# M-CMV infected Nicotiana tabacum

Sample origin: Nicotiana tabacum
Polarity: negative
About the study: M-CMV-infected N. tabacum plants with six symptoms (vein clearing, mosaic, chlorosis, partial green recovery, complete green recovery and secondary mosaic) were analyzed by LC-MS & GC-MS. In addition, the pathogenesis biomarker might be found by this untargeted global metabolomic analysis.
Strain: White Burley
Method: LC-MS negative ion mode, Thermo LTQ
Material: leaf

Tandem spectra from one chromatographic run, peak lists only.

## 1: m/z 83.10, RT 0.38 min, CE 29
82.74  100

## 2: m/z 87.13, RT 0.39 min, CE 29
85.88  5 / 86.86  100

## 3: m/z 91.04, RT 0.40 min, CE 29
58.96  1 / 90.70  100

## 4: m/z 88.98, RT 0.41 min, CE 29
70.88  1 / 88.78  100

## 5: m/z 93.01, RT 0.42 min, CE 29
73.88  1 / 92.79  100

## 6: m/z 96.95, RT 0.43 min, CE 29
52.79  4 / 96.68  100

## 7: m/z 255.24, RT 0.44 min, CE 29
114.73  3 / 153.05  5 / 156.90  6 / 192.24  3 / 208.98  3 /
210.65  12 / 211.29  4 / 225.50  2 / 230.65  2 / 236.93  42 /
237.54  2 / 255.27  100

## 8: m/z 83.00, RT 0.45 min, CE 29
81.75  1 / 82.71  100

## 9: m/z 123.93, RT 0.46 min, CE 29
58.81  3 / 59.84  3 / 61.69  100 / 79.14  12 / 79.80  50 /
91.82  5 / 103.70  11 / 104.83  12 / 105.72  6 / 123.85  80

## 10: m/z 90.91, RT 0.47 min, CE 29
59.97  1 / 90.80  100

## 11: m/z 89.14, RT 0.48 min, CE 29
88.05  7 / 88.90  100

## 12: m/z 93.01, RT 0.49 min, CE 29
92.77  100
